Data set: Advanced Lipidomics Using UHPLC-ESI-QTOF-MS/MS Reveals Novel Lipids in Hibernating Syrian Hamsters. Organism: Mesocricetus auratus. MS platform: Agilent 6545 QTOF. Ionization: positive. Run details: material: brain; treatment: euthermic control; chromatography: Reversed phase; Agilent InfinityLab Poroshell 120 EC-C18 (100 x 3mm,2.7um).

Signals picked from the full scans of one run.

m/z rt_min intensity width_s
185.169 16.59 9.0e2 116
477.031 16.59 8.0e2 190
493.025 16.62 9.8e2 306
452.993 16.64 9.0e2 322
123.091 16.64 7.2e2 17
457.289 16.64 7.1e2 85
199.186 16.67 8.4e2 122
151.122 16.69 8.1e2 100
465.332 16.69 7.3e2 82
400.344 16.70 1.2e3 65
143.125 16.72 1.1e3 83
364.342 16.74 9.0e2 338
543.343 16.75 7.7e2 10
131.162 16.80 1.4e3 196
256.977 16.80 1.0e3 116
188.965 16.80 8.5e2 145
393.298 16.80 7.8e2 57
564.359 16.82 1.4e3 364
465.388 16.85 9.7e2 36
652.411 16.89 8.3e2 330
913.818 16.92 3.5e3 10
929.792 16.94 3.8e3 10
399.023 16.95 9.1e2 274
167.154 16.99 1.8e3 369
214.253 16.99 1.8e3 384
591.023 17.00 1.1e3 316
296.295 17.00 7.9e2 97
221.117 17.00 7.4e2 59
157.975 17.00 7.3e2 68
177.014 17.04 8.1e2 65
556.442 17.05 3.2e3 424
110.084 17.05 9.3e2 44
226.993 17.07 9.8e2 10
268.300 17.07 8.9e2 277
975.906 17.09 1.1e3 25
309.228 17.10 7.1e2 210
924.014 17.12 1.0e3 280
377.330 17.13 1.6e3 417
169.134 17.13 9.7e2 186
120.984 17.13 7.5e2 73
242.007 17.17 1.1e3 116
506.390 17.20 1.5e3 360
365.106 17.22 7.9e2 52
963.905 17.27 2.3e3 25
110.084 17.27 9.7e2 49
689.021 17.27 7.9e2 286
923.881 17.29 6.8e2 26
234.185 17.30 1.2e3 334
256.998 17.35 1.9e3 336
465.387 17.37 9.1e2 9
534.996 17.38 7.8e2 308
144.102 17.38 7.0e2 54
356.333 17.40 1.1e3 112
279.159 17.40 8.0e2 240
989.922 17.42 8.2e2 19
392.990 17.43 1.1e3 284
882.977 17.45 7.2e2 225
226.990 17.48 1.4e3 61
140.126 17.53 1.9e3 386
413.266 17.58 8.0e2 313
327.381 17.60 1.2e3 348
323.043 17.60 8.4e2 142
465.389 17.60 8.2e2 7
227.217 17.60 7.4e2 36
300.289 17.60 6.8e2 78
393.007 17.63 9.1e2 36
389.259 17.65 9.1e2 277
465.331 17.65 7.0e2 34
131.006 17.67 1.9e3 340
644.995 17.67 1.3e3 296
336.311 17.68 7.1e2 214
477.368 17.70 8.1e2 324
108.081 17.73 8.1e2 36
133.086 17.75 7.3e2 50
154.142 17.77 9.2e2 119
393.297 17.77 7.1e2 41
313.024 17.80 1.0e3 321
936.895 17.83 7.1e2 21
977.921 17.85 1.5e3 14
450.341 17.88 1.0e3 327
784.980 17.92 1.0e3 308
338.255 17.92 7.6e2 60
198.993 17.93 1.4e3 314
490.988 17.93 7.3e2 15
104.992 17.95 6.3e3 360
269.035 17.95 3.1e3 311
186.995 17.95 3.0e3 362
448.999 17.95 3.0e3 310
546.997 17.95 2.5e3 308
405.010 17.95 1.8e3 311
752.991 17.95 1.5e3 31
588.985 17.95 1.3e3 210
768.986 17.95 1.2e3 310
184.979 17.95 1.1e3 7
575.028 17.95 1.0e3 154
629.000 17.95 9.9e2 321
503.007 17.95 9.4e2 306
449.034 17.95 8.6e2 228
531.002 17.97 3.1e3 18
433.005 17.97 2.6e3 5
572.991 17.97 2.2e3 11
515.007 17.97 1.9e3 6
670.988 17.97 1.9e3 179
556.997 17.97 1.7e3 5
351.001 17.97 1.7e3 243
654.994 17.97 1.7e3 6
638.999 17.97 1.6e3 4
736.997 17.97 1.4e3 5
366.996 17.97 1.0e3 91
334.223 17.97 7.0e2 19
228.983 17.98 2.8e3 59
392.990 17.98 1.6e3 11
352.975 17.98 1.1e3 4
474.993 17.98 7.8e2 5
324.980 17.98 7.3e2 5
214.982 17.98 7.2e2 67
188.969 18.00 1.6e3 5
242.977 18.00 1.5e3 7
569.432 18.00 8.7e2 4
270.971 18.00 8.3e2 6
844.606 18.02 4.8e3 6
760.584 18.02 4.5e3 4
818.590 18.02 4.5e3 6
502.317 18.02 2.7e3 3
846.619 18.02 2.3e3 5
485.290 18.02 2.2e3 3
788.615 18.02 1.4e3 4
734.568 18.02 1.3e3 10
206.912 18.02 1.2e3 13
872.636 18.02 1.2e3 6
858.621 18.02 1.0e3 3
840.573 18.02 8.2e2 7
105.954 18.02 8.1e2 8
866.587 18.02 7.8e2 6
832.606 18.02 7.6e2 5
166.958 18.02 7.4e2 7
868.603 18.02 7.1e2 6
874.651 18.02 6.9e2 5
164.921 18.03 6.1e3 6
103.956 18.03 1.6e3 8
306.852 18.03 1.5e3 3
790.560 18.03 1.1e3 9
330.900 18.03 9.5e2 5
246.925 18.03 8.5e2 5
395.411 18.03 8.3e2 4
164.958 18.03 8.0e2 6
290.885 18.03 7.8e2 9
108.904 18.05 3.6e3 7
106.905 18.05 3.5e3 8
215.223 18.05 2.1e3 5
248.897 18.05 1.6e3 6
203.223 18.05 1.3e3 6
146.165 18.05 1.0e3 7
149.931 18.05 9.9e2 7
129.139 18.05 9.5e2 8
158.166 18.05 7.6e2 9
157.975 18.08 1.4e3 7
137.046 18.08 1.3e3 9
134.117 18.08 1.3e3 5
147.931 18.08 8.8e2 7
141.114 18.08 7.1e2 6
227.222 18.10 1.6e3 13
102.055 18.13 7.0e2 32
155.003 18.22 1.0e3 6
130.050 18.28 1.2e3 21
155.974 18.43 3.5e3 9
114.948 18.43 1.1e3 5
